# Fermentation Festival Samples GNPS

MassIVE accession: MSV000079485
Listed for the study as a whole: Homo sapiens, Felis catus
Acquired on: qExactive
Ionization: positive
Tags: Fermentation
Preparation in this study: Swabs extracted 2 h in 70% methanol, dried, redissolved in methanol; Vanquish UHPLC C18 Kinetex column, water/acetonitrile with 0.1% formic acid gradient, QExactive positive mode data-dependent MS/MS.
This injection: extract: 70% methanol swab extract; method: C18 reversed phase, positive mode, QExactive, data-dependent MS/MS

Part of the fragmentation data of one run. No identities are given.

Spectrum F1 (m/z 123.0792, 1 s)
105.0338 77
108.0572 5
123.0799 100

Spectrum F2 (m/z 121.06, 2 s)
103.0545 100
105.0447 14
105.0703 94

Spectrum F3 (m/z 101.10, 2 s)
101.0600 100
101.0791 19
101.0963 11

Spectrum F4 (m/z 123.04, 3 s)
105.0338 100
108.0571 4

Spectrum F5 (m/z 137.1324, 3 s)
109.0651 96
109.1012 33
119.0490 15
119.0857 16
137.1323 100

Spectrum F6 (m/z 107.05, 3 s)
102.0846 2
105.0449 12
105.0702 32
107.0494 100

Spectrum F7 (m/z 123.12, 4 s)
105.0338 78
123.1169 100

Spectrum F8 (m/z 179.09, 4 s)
105.0339 7
109.0650 1
109.1013 2
110.0710 2
119.0855 7
120.0555 2
121.1010 1
123.0447 2
123.1169 2
137.0820 100
151.0734 1
161.0820 5
161.0957 8
161.1331 3
179.0910 13

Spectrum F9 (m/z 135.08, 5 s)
105.0702 8
107.0492 35
107.0858 100
109.0647 3
117.0693 1
119.0856 6
120.0932 2
135.0804 41

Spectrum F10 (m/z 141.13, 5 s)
113.0967 6
123.0806 35
123.1168 100
141.1270 62

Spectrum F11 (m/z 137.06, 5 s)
109.0650 78
109.1013 19
119.0492 22
119.0858 17
137.0595 100

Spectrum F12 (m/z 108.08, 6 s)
107.0492 5
108.0447 27
108.0520 11
108.0812 100

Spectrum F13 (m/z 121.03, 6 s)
103.0545 47
105.0451 8
105.0702 39
119.0860 8
121.0284 100

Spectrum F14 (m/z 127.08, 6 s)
109.0285 2
109.0649 9
109.1014 100

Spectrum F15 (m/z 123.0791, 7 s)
105.0338 69
108.0573 5
123.0800 100

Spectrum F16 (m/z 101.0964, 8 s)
101.0600 100
101.0789 22
101.0963 12

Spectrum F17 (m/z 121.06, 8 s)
103.0543 100
105.0448 20
105.0702 91
119.0855 14

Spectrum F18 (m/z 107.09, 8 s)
105.0450 13
105.0701 100

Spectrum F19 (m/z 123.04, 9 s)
105.0338 100
105.0704 5
108.0571 5

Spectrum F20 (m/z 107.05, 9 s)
105.0452 8
105.0701 32
107.0494 100

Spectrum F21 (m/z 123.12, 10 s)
101.8660 3
105.0338 79
123.1169 100

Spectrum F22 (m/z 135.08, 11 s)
105.0702 9
107.0494 49
107.0858 100
109.0651 2
117.0699 6
119.0853 7
135.0803 49

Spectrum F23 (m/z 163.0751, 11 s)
105.0336 46
105.0701 11
107.0492 4
107.0857 18
117.0702 16
119.0854 3
121.0650 19
121.1016 3
123.0805 13
135.0448 9
135.0803 19
135.1167 6
144.9361 2
145.0646 30
145.1011 3
147.0803 15
163.0750 100

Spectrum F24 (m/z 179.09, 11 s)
105.0338 7
105.0703 2
109.1014 5
110.0712 1
119.0859 4
120.0554 3
121.0649 2
123.1167 1
136.0198 1
137.0820 100
151.0751 1
161.0595 2
161.0828 2
161.0960 8
161.1323 1
179.0916 13

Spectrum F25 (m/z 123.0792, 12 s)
105.0337 70
105.0699 4
123.0799 100

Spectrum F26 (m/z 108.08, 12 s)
107.0493 5
108.0448 15
108.0519 6
108.0812 100
108.0886 14

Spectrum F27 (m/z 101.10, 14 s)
101.0600 100
101.0790 20
101.0963 13

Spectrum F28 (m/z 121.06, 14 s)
103.0486 13
103.0542 83
105.0447 13
105.0702 100

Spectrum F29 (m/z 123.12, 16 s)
105.0338 70
114.1021 3
119.8749 2
123.1169 100

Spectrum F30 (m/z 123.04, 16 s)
105.0337 100
105.0702 6
108.0575 4

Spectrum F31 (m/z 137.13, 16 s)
109.0650 100
109.1016 35
119.0491 26
119.0858 19
137.1324 100

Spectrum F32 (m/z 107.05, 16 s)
105.0451 11
105.0701 30
107.0494 100

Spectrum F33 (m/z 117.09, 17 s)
103.5691 11
115.0546 100
117.0913 95

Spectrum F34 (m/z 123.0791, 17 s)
105.0336 64
105.0450 9
123.0798 100

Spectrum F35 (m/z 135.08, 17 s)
105.0700 10
107.0494 41
107.0858 100
109.0649 3
117.0698 7
119.0856 9
135.0803 48

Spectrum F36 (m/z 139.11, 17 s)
111.0441 4
111.0806 4
121.0285 100
121.0650 4
121.1012 9
139.1117 19

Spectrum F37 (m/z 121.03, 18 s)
103.0546 52
105.0701 38
111.0444 6
121.0282 100

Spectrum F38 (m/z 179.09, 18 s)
105.0338 6
105.0701 2
109.1015 2
110.0719 1
119.0858 7
120.0556 2
121.0646 1
123.1169 1
137.0820 100
161.0831 3
161.0959 8
161.1315 2
179.0909 11

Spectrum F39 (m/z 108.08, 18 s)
106.0732 4
108.0812 100

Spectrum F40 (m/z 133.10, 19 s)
103.0547 3
105.0337 3
105.0701 100
115.0545 4
131.0857 3
133.1011 72

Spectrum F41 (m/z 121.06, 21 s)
103.0546 99
105.0703 100

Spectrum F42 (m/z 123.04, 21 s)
105.0337 100
108.0569 8
117.9987 6

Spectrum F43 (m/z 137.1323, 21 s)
109.0650 77
109.1013 26
119.0490 19
119.0856 20
137.1323 100

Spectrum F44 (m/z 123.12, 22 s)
105.0337 71
105.0700 4
121.1012 4
123.1169 100

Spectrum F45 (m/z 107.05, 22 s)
105.0452 4
105.0700 34
107.0494 100

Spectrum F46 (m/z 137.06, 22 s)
109.0651 95
109.1012 27
119.0494 25
119.0856 14
120.0562 4
122.0682 4
137.0597 100

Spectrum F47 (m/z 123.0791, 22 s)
105.0337 56
105.0703 4
108.0570 3
123.0798 100

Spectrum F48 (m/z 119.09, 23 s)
103.0542 29
104.0614 13
117.0699 100

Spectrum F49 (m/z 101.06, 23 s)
101.0600 100
101.0787 15
101.0965 11

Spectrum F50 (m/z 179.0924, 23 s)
105.0338 3
105.0699 1
109.1015 4
110.0715 3
119.0856 3
120.0557 3
133.1011 1
137.0821 100
161.0816 4
161.0956 5
161.1325 2
179.0918 12

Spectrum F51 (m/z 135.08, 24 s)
105.0705 11
107.0494 36
107.0857 100
109.0650 6
117.0700 8
119.0857 6
135.0804 44

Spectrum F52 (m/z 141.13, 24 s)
123.0803 43
123.1170 100
141.1274 35

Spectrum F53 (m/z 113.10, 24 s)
101.8219 4
113.0963 100

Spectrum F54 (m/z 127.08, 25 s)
109.0286 3
109.0649 11
109.1014 100

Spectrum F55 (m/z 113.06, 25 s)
102.6372 4
113.0599 100

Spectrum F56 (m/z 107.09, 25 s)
105.0450 21
105.0701 100

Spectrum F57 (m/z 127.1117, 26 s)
109.0289 1
109.0652 8
109.1014 100
127.1117 17

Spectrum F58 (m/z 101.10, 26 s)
101.0600 100
101.0790 17
101.0966 10

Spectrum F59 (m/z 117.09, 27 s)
115.0544 84
117.0913 100

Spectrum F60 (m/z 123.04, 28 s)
105.0338 100
105.0449 15

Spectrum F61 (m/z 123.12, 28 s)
105.0338 64
123.1169 100

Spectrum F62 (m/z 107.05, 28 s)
105.0451 13
105.0702 44
107.0494 100

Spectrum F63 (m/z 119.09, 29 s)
103.0546 13
117.0698 100

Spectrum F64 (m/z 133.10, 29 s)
105.0701 100
115.0547 5
133.1011 84

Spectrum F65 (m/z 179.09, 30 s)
105.0338 5
109.1015 1
110.0714 1
119.0855 4
120.0563 1
121.0641 1
123.1167 2
137.0820 100
161.0827 2
161.0951 7
161.1318 2
179.0916 13

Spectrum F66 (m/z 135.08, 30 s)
105.0447 1
105.0702 7
107.0494 39
107.0858 100
109.0649 3
117.0701 5
119.0854 8
135.0805 42

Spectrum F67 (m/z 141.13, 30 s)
113.0599 8
113.0960 8
123.0804 40
123.1169 100
141.1275 47

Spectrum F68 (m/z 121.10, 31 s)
103.0545 34
105.0453 7
105.0700 48
121.1012 100

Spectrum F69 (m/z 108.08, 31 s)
106.0732 5
108.0812 100

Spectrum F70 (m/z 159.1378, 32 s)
103.9431 1
105.9349 2
107.9506 19
108.9584 1
112.9668 7
113.9637 4
114.9716 4
117.9349 5
117.9457 2
117.9595 11
125.9610 12
128.9507 100
131.9743 1
135.9452 54
140.9611 2
141.0908 3
146.9611 38
153.9556 23

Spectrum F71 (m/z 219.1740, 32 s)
113.9639 8
116.9636 12
141.0002 17
144.9581 15
144.9942 2
157.0307 10
162.9683 17
173.0257 7
175.0415 13
183.0099 10
184.1044 7
191.0357 3
194.9433 3
195.9426 15
201.0203 15
203.1426 15
208.8828 7
219.1738 100

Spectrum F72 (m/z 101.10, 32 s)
100.9570 3
101.0239 3
101.0345 4
101.0601 100
101.0791 27

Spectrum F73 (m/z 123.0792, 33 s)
100.0248 1
105.0339 10
105.0702 10
108.0574 2
116.9660 3
117.9663 8
123.0805 100

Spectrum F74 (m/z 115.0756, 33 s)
113.9637 4
114.9646 14
114.9709 16
115.0392 3
115.0545 4
115.0755 100
115.0949 68
115.1233 7
